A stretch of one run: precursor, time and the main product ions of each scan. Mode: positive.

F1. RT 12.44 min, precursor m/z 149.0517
105.0336 100
132.0017 9
141.0620 7
146.0135 6
78.0459 6
87.0413 5
95.0497 5
104.0106 5
137.9888 5
134.0959 4
106.0354 4
135.0872 4

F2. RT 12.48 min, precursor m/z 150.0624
105.0341 100
150.0630 32
135.1045 31
131.9884 10
128.0180 9
89.0618 8
122.0955 8
122.0169 7
146.0289 7
134.0944 7
106.0746 7
106.0229 6
99.0025 5
106.0372 5
119.0766 5

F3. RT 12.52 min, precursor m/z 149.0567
149.0602 100
105.0344 21
103.0171 2
106.0328 1
139.0640 1
105.0088 1
130.0013 1
106.9669 1
135.1050 1

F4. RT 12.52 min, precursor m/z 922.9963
789.9882 100
677.9745 68
321.9274 40
453.9518 34
565.9604 30
247.9317 28
433.9381 27
250.9111 20
678.9639 17
790.9928 14
341.9368 13
175.9883 13
319.9297 12
563.9606 12
543.9673 11
545.9528 11
232.9239 10
339.9442 10
431.9407 10
245.9298 9
451.9519 8
454.9278 8
769.9855 8
655.9778 8
566.9500 7
317.9384 7
229.9283 7
657.9666 7

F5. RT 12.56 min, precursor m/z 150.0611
105.0345 100
150.0621 42
135.1039 35
131.0114 10
77.0381 8
145.0453 7
84.9610 6
106.0354 6
122.0220 6

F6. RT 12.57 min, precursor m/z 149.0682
105.0324 100
135.1054 12
105.0121 10
132.0117 9
142.9873 9
106.0365 8
114.9749 7
130.9605 5
88.0146 4

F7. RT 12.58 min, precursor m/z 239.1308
163.0739 100
105.0335 32
164.0750 20
217.0242 9
144.0916 9
195.0528 8
211.9411 8
235.0021 7
181.1315 6
210.9727 6
84.9583 5
180.9746 5
198.9200 5
226.0288 5
77.0378 4
117.0889 4
172.9548 4

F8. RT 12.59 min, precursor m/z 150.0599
105.0323 100
150.0595 42
135.1025 17
106.0379 14
95.0496 8
132.9473 7
121.9621 7
132.0036 7
123.9813 6

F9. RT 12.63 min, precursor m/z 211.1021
149.0600 100
105.0341 61
150.0668 13
106.0324 7
181.0886 4
87.0443 4
189.0804 4
193.1613 3
195.1221 3
126.0533 3
152.9001 3
172.9325 3
195.0206 3
147.8354 3
143.9955 3
175.0974 3
206.9252 3

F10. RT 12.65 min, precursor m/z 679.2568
365.1368 100
337.1071 46
366.1415 28
338.0999 17
549.6414 9
145.0356 7
338.0461 5
601.8715 5
453.0781 5
512.9986 5
367.0190 5
406.0231 5
450.8602 5
481.0021 5
650.7417 4
509.1794 4
514.7726 4
261.8796 4
328.9760 4
337.0537 4
467.7766 4
469.1069 4
380.8063 4
578.0532 4
627.4781 3
268.9070 3
366.0551 3
626.8124 3

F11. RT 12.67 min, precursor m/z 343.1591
163.0742 100
105.0330 21
164.0788 17
163.0382 4
141.0520 4
341.2705 4
256.9670 3
317.1049 3
135.0815 3
254.8457 3
317.9039 3
231.2108 3
335.8807 3
149.0613 3
221.1183 3
334.9534 3
268.8701 3
291.0573 3
232.9268 3
323.8922 3
106.0351 3
149.0410 2
313.9770 2
280.9615 2
312.8591 2
335.9756 2

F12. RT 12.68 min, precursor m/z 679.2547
365.1331 100
337.1057 68
366.1420 42
338.1093 20
429.0014 8
432.8896 8
564.7363 7
330.8948 7
80.9465 6
603.9070 6
210.8969 6
499.2021 6
622.5215 6
497.4131 5
584.9113 5
592.9578 5
465.7227 5
592.7682 5
610.1885 5
340.1225 5
370.8473 5
491.0286 5
622.0184 5
105.0318 4
667.1693 4
302.8648 4
626.2811 4
662.6979 4

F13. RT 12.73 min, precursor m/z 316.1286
149.0594 100
150.0615 12
105.0340 11
151.0649 2

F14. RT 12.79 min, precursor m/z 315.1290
149.0595 100
150.0616 18
105.0321 14

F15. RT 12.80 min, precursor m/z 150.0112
105.0335 100
135.1053 23
150.0092 20
106.0379 13
121.9625 10
108.9495 9
131.9893 9
122.0190 8
104.0251 7

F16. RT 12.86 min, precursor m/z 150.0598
105.0327 100
150.0609 44
106.0390 20
135.1060 13
78.0417 9
122.0204 7
134.0907 7
99.0021 6

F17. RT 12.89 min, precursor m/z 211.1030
149.0595 100
105.0340 33
150.0641 15
134.0651 5
125.9884 4
123.0425 4
77.0380 4
105.0080 3
208.0157 3
194.0646 3
119.0465 3

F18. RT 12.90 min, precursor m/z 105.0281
77.0405 100
95.0531 25

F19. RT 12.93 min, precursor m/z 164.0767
105.0337 100
123.0813 11
129.1169 10
129.9469 9

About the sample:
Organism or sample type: Homo sapiens
Instrument: maXis
Preparation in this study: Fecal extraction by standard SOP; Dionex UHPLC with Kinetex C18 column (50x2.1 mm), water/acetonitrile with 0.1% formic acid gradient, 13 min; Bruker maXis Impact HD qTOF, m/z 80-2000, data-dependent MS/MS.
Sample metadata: material: feces
Study: Danone fermentation study
